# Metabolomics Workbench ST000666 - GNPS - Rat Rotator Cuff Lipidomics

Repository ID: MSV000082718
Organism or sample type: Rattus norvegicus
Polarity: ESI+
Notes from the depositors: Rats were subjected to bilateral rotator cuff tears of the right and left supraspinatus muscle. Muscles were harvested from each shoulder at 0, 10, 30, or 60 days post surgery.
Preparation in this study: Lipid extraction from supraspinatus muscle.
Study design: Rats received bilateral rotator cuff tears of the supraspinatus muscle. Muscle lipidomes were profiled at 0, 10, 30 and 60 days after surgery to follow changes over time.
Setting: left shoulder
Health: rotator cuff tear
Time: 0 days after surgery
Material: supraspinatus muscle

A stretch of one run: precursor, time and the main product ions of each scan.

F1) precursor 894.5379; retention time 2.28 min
mz,intensity
184.073,10
594.379,1
662.404,2
704.413,1
718.428,1
734.421,4
835.470,1
842.518,1
858.519,1
860.525,3
868.533,2
876.527,6
878.540,32
894.535,100

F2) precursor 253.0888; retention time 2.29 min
mz,intensity
59.063,42
116.968,34
195.036,100
217.018,6
253.090,7

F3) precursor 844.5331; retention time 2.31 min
mz,intensity
184.073,18
650.432,3
662.437,5
678.435,48
808.508,3
826.519,9
844.530,100

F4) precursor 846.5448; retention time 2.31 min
mz,intensity
184.073,14
650.433,1
678.433,6
808.515,1
810.528,3
826.522,5
828.541,16
844.454,1
844.534,36
846.548,100

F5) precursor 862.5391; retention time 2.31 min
mz,intensity
184.073,13
478.331,3
718.432,1
824.510,5
826.524,5
842.522,6
844.534,9
846.556,1
860.533,39
862.544,100

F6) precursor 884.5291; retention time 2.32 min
mz,intensity
184.073,10
825.449,3
826.501,2
834.535,2
848.503,5
852.540,7
862.545,7
866.517,9
870.549,55
884.529,100

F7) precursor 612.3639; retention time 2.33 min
mz,intensity
184.073,9
230.057,3
369.300,5
428.374,100
430.380,61
594.339,4

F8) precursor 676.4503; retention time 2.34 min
mz,intensity
184.073,100
341.305,4
428.374,47
430.381,26
453.320,4
475.343,4
594.346,5
612.291,3
612.366,40
616.175,17
617.335,3
618.376,8
658.382,4
658.419,4

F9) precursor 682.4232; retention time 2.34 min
mz,intensity
184.073,24
428.373,6
564.369,9
612.368,4
616.178,5
676.437,100
682.414,32

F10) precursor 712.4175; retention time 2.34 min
mz,intensity
184.073,22
505.385,6
541.387,4
564.367,18
571.396,4
594.380,4
612.378,5
616.180,6
622.388,3
646.413,4
676.425,96
682.418,46
694.408,8
712.424,100

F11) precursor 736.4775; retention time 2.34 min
mz,intensity
184.073,48
564.368,7
571.406,5
594.378,4
658.411,17
660.423,8
676.431,54
678.436,48
682.397,11
682.429,15
694.414,10
700.455,5
712.421,100
718.447,5

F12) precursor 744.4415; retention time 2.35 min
mz,intensity
184.073,49
603.438,3
658.409,16
660.429,9
672.415,3
676.441,18
678.436,31
682.412,4
686.436,44
700.450,6
712.433,32
718.417,4
726.454,5
736.449,100

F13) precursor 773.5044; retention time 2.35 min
mz,intensity
184.073,23
688.451,3
744.459,6
746.463,100

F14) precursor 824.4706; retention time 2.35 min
mz,intensity
184.072,25
506.363,4
507.360,5
676.456,7
746.461,94
755.465,4
755.492,7
773.481,100
773.544,3
806.472,10

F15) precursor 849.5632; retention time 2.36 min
mz,intensity
184.073,17
676.446,3
746.461,26
755.500,3
773.485,33
806.465,5
824.503,100
831.552,13
849.560,86

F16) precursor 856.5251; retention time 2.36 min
mz,intensity
184.073,20
662.447,3
746.465,12
773.483,10
797.445,3
813.542,3
824.507,39
831.532,8
831.574,5
838.515,8
838.555,6
849.551,100

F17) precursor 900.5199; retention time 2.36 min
mz,intensity
184.073,8
746.463,2
824.497,5
838.500,2
838.554,3
841.447,3
842.515,3
849.555,11
856.528,46
882.512,6
900.525,100

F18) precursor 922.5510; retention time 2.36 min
mz,intensity
184.073,8
824.507,4
841.453,7
856.520,19
864.551,8
882.518,7
900.527,100
922.554,60

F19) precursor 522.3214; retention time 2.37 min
mz,intensity
159.065,30
184.072,16
266.283,4
317.286,8
335.296,77
352.288,6
352.322,100
364.261,43
381.298,8
520.406,10
522.319,43

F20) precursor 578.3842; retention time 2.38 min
mz,intensity
140.072,2
159.066,3
184.073,43
201.076,2
266.285,2
312.085,2
335.296,14
341.305,5
352.321,18
364.260,16
522.322,20
522.355,5
522.400,2
578.383,100

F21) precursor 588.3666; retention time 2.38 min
mz,intensity
151.076,5
184.073,23
225.112,16
266.284,4
279.271,4
335.298,7
352.322,8
364.263,28
437.327,4
447.350,5
522.329,9
545.285,4
578.383,73
588.365,100

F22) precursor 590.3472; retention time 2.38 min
mz,intensity
152.071,9
184.074,11
201.076,12
225.113,8
266.282,4
279.268,4
341.305,11
364.261,25
390.277,16
447.344,5
449.328,8
578.379,42
588.365,94
590.349,100

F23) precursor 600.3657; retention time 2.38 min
mz,intensity
152.071,5
184.073,6
201.077,7
237.112,6
324.082,4
341.304,10
364.264,21
390.277,25
449.334,5
578.381,20
588.326,6
588.366,54
590.349,100
600.365,54

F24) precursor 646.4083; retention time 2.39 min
mz,intensity
184.073,36
364.263,4
390.278,3
491.371,4
505.352,7
505.389,3
578.377,4
588.365,12
590.349,12
600.365,8
614.368,3
632.395,31
632.427,20
646.408,100

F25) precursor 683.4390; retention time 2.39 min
mz,intensity
184.073,27
505.352,7
505.380,4
587.346,3
588.367,7
590.352,6
600.374,4
628.381,3
632.394,17
632.434,7
646.404,100
683.439,48

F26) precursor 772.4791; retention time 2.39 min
mz,intensity
184.073,20
500.374,2
506.362,7
588.369,2
600.369,2
631.420,2
632.402,4
632.430,3
646.408,26
665.399,2
683.439,25
754.435,2
754.464,4
772.477,100

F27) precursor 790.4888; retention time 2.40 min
mz,intensity
184.074,22
506.360,6
646.410,14
683.438,12
754.470,7
772.476,100
790.486,67

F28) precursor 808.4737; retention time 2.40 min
mz,intensity
184.073,19
506.358,4
646.396,5
683.435,3
750.461,5
754.480,5
772.473,72
790.477,100
808.482,63

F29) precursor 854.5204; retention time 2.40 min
mz,intensity
184.073,38
614.185,4
646.406,3
660.418,3
683.439,4
750.452,4
772.478,40
790.479,72
790.568,3
808.484,100
836.536,37

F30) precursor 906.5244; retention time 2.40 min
mz,intensity
184.073,14
772.478,6
790.485,7
808.484,12
818.517,4
836.544,12
848.554,5
854.547,100
888.549,7
